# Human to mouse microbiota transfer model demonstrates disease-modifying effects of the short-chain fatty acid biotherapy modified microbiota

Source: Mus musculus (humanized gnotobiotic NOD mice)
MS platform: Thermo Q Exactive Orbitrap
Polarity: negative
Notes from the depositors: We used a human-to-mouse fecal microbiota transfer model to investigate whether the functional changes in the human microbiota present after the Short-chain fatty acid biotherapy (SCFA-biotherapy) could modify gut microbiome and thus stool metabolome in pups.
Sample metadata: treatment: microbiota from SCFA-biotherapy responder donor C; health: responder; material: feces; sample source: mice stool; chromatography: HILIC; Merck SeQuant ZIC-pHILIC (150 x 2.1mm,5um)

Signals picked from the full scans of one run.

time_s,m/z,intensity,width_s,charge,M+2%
910,239.0667,4.3e5,19,-,-
911,423.1186,6.4e5,18,-,-
911,284.0442,5.8e5,32,-,-
911,433.1807,5.2e5,19,-,-
911,531.2771,2.9e5,15,-,-
911,241.0936,2.6e5,43,-,-
912,332.1457,7.9e5,37,-,-
912,185.0453,3.8e5,25,-,-
912,190.0507,2.8e5,28,-,-
912,169.0504,2.6e5,27,-,-
913,357.1423,5.9e5,20,-,-
913,291.0176,3.9e5,22,-,-
913,451.1661,2.9e5,12,-,-
913,132.0384,2.6e5,7,-,-
913,312.0723,2.5e5,17,-,-
914,118.0508,8.1e5,23,-,-
914,247.0932,4.2e5,26,-,-
914,312.0938,3.0e5,13,-,-
914,141.5184,3.0e5,24,-,-
914,132.0188,2.6e5,7,-,-
915,154.0119,1.9e6,16,-,-
915,171.0062,1.0e6,15,-,-
915,115.0034,8.7e5,20,-,-
915,318.0819,4.3e5,32,-,-
915,355.1248,2.6e5,20,-,-
916,283.0968,1.6e6,19,1,-
916,211.0010,9.7e5,21,-,-
916,327.0896,7.0e5,37,-,-
916,282.0888,5.0e5,22,-,-
916,258.0609,4.2e5,31,-,-
916,187.9874,4.2e5,15,-,-
916,361.1604,4.2e5,18,-,-
916,321.1162,4.1e5,16,-,-
916,114.0194,3.6e5,28,-,-
916,551.2568,3.5e5,29,-,-
916,268.0486,3.4e5,22,-,-
916,172.0099,3.0e5,15,-,-
916,253.0020,2.9e5,19,-,-
916,266.0773,5.6e5,17,-,-
916,169.9859,3.8e5,14,-,-
917,336.0389,3.8e5,54,-,-
918,251.0228,1.8e6,27,1,-
918,300.1392,1.5e6,17,1,-
918,401.1189,4.7e5,28,-,-
918,157.0140,3.4e5,24,-,-
919,304.1032,2.2e6,56,-,-
919,159.0296,1.3e6,22,1,-
919,229.0462,1.3e6,18,1,-
919,289.1402,8.0e5,27,-,-
919,213.0402,6.1e5,46,-,-
919,275.0764,6.1e5,23,-,-
919,189.0402,5.1e5,26,-,-
919,384.1885,4.3e5,14,-,-
919,443.1433,4.1e5,13,-,-
919,265.0561,3.4e5,40,-,-
919,539.2345,2.5e5,22,-,-
920,329.1108,6.9e5,16,1,-
920,334.0330,5.4e5,15,-,-
921,115.0398,3.6e5,30,-,-
921,242.1142,2.7e5,19,-,-
922,336.0929,1.7e6,30,-,-
922,230.0301,1.5e6,15,1,-
922,198.0404,8.7e5,25,-,-
922,286.0553,3.5e5,26,-,-
922,232.0822,3.1e5,19,-,-
922,281.0329,2.7e5,20,-,-
922,432.1989,2.7e5,19,-,-
923,217.0825,1.1e6,28,-,-
923,424.1500,7.5e5,15,-,-
923,123.9899,3.1e5,10,-,-
924,160.0612,1.2e6,36,-,-
924,137.0534,6.3e5,15,-,-
924,286.0927,4.8e5,34,-,-
924,202.0353,4.8e5,20,-,-
924,323.0275,4.7e5,16,-,-
924,334.0734,3.9e5,25,-,-
924,289.0923,3.6e5,21,-,-
924,408.0957,3.1e5,17,-,-
924,358.1252,2.7e5,20,-,-
925,405.0708,8.7e5,15,-,-
925,167.9969,3.9e5,18,-,-
926,224.0230,2.6e6,16,1,-
926,243.0506,2.0e6,18,-,-
926,125.0104,1.7e6,18,-,-
926,182.0455,1.3e6,16,-,-
926,259.0454,9.1e5,21,-,-
926,200.0674,7.5e5,16,-,-
926,124.0221,5.0e5,15,-,-
926,369.1289,3.7e5,15,-,-
926,389.0867,3.5e5,12,-,-
926,451.1930,3.2e5,39,-,-
926,111.5079,2.6e5,16,-,-
927,146.0819,7.7e5,15,-,-
927,123.9977,5.7e5,15,-,-
927,126.0108,5.2e5,17,-,-
927,124.0146,4.9e5,12,-,-
927,347.0026,4.4e5,15,-,-
927,223.9632,4.0e5,17,-,-
927,445.1922,3.1e5,24,-,-
927,286.9775,2.8e5,13,-,-
